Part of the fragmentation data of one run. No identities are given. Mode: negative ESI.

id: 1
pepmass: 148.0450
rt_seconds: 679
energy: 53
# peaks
50.8592/87%
66.0842/80%
69.4562/86%
91.9945/100%
95.5226/99%
//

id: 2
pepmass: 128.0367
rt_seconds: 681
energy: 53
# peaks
58.0817/10%
66.1071/8%
66.7539/9%
128.0366/100%
//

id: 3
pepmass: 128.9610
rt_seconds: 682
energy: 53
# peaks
56.1329/60%
72.4897/58%
80.4885/50%
84.9434/100%
88.4068/46%
91.9891/86%
109.2392/48%
114.7297/52%
//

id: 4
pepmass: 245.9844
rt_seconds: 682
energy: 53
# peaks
53.8376/4%
60.4240/4%
61.0497/4%
61.9883/100%
68.2601/4%
68.4150/4%
78.9595/85%
86.7237/6%
139.6383/5%
//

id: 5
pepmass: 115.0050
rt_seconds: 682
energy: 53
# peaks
51.3187/79%
55.1708/69%
71.0142/100%
//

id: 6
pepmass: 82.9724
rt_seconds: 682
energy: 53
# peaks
54.7635/77%
59.1021/100%
72.2337/100%
75.6844/82%
77.8004/88%
78.6683/89%
//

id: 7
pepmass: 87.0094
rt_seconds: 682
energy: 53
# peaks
55.7911/41%
68.3925/42%
70.3637/45%
71.7365/44%
83.0280/52%
87.0094/100%
//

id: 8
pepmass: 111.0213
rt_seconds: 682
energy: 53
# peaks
78.9595/100%
//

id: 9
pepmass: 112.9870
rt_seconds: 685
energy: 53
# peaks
68.9959/100%
80.9640/2%
112.9872/5%
//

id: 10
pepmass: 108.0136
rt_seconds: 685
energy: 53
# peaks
63.9625/100%
64.9704/5%
108.0139/3%
//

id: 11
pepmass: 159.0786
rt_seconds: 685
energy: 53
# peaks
80.9928/9%
87.0571/18%
88.0411/56%
91.9899/12%
115.0892/31%
128.0028/10%
159.0789/100%
//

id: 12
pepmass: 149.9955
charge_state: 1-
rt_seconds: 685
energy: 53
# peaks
56.5495/49%
73.5092/63%
80.5137/50%
83.5777/51%
91.9928/77%
120.0513/57%
149.9958/100%
//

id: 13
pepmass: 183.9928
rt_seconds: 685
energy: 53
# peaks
51.1926/22%
54.1202/13%
68.9960/100%
69.9993/52%
113.9897/18%
159.7144/18%
//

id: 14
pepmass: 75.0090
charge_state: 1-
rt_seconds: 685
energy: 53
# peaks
65.3444/10%
75.0090/100%
//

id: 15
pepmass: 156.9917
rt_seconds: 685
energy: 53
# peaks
78.9594/100%
91.0033/4%
107.0154/4%
110.9871/12%
//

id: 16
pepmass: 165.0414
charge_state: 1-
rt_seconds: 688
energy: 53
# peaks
75.0090/100%
89.0593/46%
91.9893/46%
142.0653/46%
150.8841/42%
165.0430/50%
//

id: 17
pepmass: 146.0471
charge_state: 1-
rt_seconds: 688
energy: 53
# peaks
61.9884/100%
69.9115/12%
78.0117/13%
91.9919/19%
103.0609/38%
129.0408/24%
142.1266/13%
//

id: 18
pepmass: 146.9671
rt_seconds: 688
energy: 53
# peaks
61.9884/100%
91.9912/45%
102.0573/16%
103.0608/53%
129.0404/38%
//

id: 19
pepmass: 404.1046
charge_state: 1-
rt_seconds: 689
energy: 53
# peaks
61.9884/100%
91.9925/7%
145.8263/6%
152.9497/5%
339.3674/6%
348.0493/5%
//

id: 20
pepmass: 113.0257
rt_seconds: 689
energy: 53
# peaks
68.9958/100%
91.9900/2%
//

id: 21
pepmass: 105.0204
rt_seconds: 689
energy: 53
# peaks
59.0138/100%
91.9926/22%
95.0724/19%
105.0206/37%
//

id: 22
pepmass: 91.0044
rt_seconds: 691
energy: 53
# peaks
62.2927/70%
62.8228/70%
74.4482/77%
84.6360/100%
//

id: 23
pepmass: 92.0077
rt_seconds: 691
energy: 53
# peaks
56.2028/100%
//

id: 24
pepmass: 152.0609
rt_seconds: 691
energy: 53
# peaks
51.9967/8%
52.9069/11%
91.9895/15%
107.0679/100%
134.0511/45%
152.0615/29%
//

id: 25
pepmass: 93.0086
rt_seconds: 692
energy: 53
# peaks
64.0467/66%
65.0145/69%
66.0814/73%
93.0102/100%
//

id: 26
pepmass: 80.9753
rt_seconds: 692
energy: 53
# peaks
57.5936/100%
//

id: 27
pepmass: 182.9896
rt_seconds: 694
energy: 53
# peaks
68.9959/100%
112.9872/23%
//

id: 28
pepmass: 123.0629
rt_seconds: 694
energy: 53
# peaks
53.9303/30%
75.0131/61%
77.0289/100%
91.9889/42%
//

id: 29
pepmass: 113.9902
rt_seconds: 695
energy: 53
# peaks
58.2728/17%
60.9126/20%
91.9899/100%
104.8424/23%
//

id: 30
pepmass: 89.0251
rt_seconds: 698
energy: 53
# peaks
50.5733/2%
51.7470/2%
52.3025/3%
89.0251/100%
//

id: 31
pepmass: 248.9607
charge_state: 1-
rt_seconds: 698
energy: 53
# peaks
55.9923/25%
68.0603/27%
91.9887/100%
91.9947/63%
112.9868/38%
113.9905/68%
183.1799/32%
//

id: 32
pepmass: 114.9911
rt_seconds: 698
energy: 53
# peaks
60.3715/57%
62.2861/62%
73.8695/57%
75.6577/56%
80.0018/68%
87.1300/62%
87.5608/64%
91.9913/100%
97.6413/65%
//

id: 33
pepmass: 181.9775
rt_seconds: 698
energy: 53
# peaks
61.9986/29%
69.9962/36%
75.9762/34%
91.9904/100%
106.9140/34%
113.9907/77%
130.0763/35%
156.8041/34%
//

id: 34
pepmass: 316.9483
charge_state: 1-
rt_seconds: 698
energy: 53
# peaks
52.9195/29%
91.9911/100%
93.0867/35%
112.9874/73%
113.9906/67%
161.9138/40%
253.2504/34%
//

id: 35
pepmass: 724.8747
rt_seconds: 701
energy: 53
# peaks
84.9911/11%
91.9928/23%
112.9871/100%
177.0802/7%
180.9728/7%
420.1415/9%
426.3241/8%
437.1809/8%
452.9253/13%
713.0638/7%
//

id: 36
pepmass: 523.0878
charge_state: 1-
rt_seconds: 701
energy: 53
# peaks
59.0139/12%
84.9912/10%
91.9894/16%
91.9944/10%
112.9870/100%
180.9747/28%
295.0134/9%
357.0420/15%
404.2411/9%
458.3938/10%
489.4898/10%
//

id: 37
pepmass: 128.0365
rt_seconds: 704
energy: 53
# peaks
60.9497/12%
103.1285/13%
121.8444/12%
128.0367/100%
//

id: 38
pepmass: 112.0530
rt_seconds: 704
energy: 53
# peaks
51.9819/6%
68.0584/7%
91.9925/28%
112.0531/100%
//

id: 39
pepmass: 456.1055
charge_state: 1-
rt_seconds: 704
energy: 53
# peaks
57.9987/20%
91.9872/48%
91.9934/100%
173.9277/25%
305.3542/25%
//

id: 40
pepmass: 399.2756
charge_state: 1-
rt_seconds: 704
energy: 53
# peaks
65.9662/64%
73.9613/73%
91.9885/90%
91.9932/100%
95.9796/76%
103.0005/76%
105.0089/73%
247.0440/76%
276.8983/83%
282.2335/85%
294.3096/73%
//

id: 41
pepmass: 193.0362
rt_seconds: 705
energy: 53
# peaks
88.0765/82%
91.9938/100%
150.8463/79%
177.0314/83%
//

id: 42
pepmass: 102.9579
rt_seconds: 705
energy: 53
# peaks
60.0799/89%
65.0662/100%
77.9934/85%
//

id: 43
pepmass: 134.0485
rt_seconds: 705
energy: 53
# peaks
65.9533/17%
85.8826/23%
107.0378/46%
112.9486/19%
134.0487/100%
//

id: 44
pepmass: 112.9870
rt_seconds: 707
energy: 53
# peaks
51.9612/14%
57.9292/14%
64.9618/14%
65.0040/16%
68.9958/100%
84.9913/28%
//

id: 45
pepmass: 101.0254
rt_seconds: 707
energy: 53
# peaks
59.0138/81%
71.0140/47%
73.0297/100%
91.9893/30%
101.0256/49%
//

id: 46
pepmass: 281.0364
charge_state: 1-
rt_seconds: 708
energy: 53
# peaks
61.9084/13%
84.0462/23%
91.9915/46%
127.0528/40%
145.0633/100%
213.0512/36%
//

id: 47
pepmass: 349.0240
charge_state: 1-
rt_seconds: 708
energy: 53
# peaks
51.9242/20%
91.9892/66%
91.9943/29%
127.0532/38%
145.0637/100%
150.0333/26%
195.0952/28%
202.1052/26%
300.8058/30%
332.2527/29%
//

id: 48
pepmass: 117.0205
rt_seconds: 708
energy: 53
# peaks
64.9587/17%
73.0297/100%
86.9268/20%
91.9919/40%
117.0210/26%
//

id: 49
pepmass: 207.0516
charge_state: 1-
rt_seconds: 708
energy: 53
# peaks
91.9914/100%
//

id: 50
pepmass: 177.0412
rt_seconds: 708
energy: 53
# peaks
82.4840/100%
//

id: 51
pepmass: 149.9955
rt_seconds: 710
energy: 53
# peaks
50.8969/57%
52.9242/60%
54.0272/56%
55.0262/67%
63.9624/100%
91.9904/90%
115.0184/80%
149.9958/92%
//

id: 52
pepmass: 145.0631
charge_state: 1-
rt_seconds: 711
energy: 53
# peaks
91.0290/33%
91.9877/78%
91.9931/100%
102.0572/68%
//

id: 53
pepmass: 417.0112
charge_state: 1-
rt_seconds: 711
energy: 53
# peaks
91.9884/79%
91.9943/54%
127.0526/43%
145.0632/100%
353.2366/41%
//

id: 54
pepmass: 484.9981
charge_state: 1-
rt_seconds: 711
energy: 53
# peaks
73.0951/35%
91.9925/50%
115.1268/41%
118.8477/40%
127.0529/48%
132.1452/48%
145.0631/100%
272.2811/43%
310.7148/43%
419.1911/50%
466.7480/42%
//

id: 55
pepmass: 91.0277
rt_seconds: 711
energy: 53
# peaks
78.4713/100%
//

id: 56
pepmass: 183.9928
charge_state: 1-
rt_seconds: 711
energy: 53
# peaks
68.9959/100%
69.9993/47%
91.9933/16%
103.0820/14%
106.0945/16%
113.9903/24%
//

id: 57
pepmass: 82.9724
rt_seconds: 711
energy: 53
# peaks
57.8298/99%
70.9410/100%
//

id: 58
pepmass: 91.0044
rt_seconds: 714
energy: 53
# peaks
51.7279/92%
56.3093/96%
63.7073/96%
77.0481/85%
78.9052/100%
83.1552/93%
85.2564/100%
//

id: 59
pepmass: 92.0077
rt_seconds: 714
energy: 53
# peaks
53.4304/65%
53.6119/70%
53.6724/65%
54.3285/66%
55.1931/73%
60.3079/71%
63.1857/76%
63.3547/64%
85.5387/100%
//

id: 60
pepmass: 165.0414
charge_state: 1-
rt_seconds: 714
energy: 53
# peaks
59.9868/78%
90.6044/88%
156.6678/100%
//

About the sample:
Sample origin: Mus musculus
Instrument: Thermo Q Exactive Orbitrap
Material: duodenum intestinal content
Time: 4 h after injection
Treatment: vehicle (saline)
Run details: chromatography: HILIC; Merck SeQuant ZIC-HILIC (150 x 2.1 mm, 5 µm); treatment group: Vehicle; sample source: Intestinal content
Dataset: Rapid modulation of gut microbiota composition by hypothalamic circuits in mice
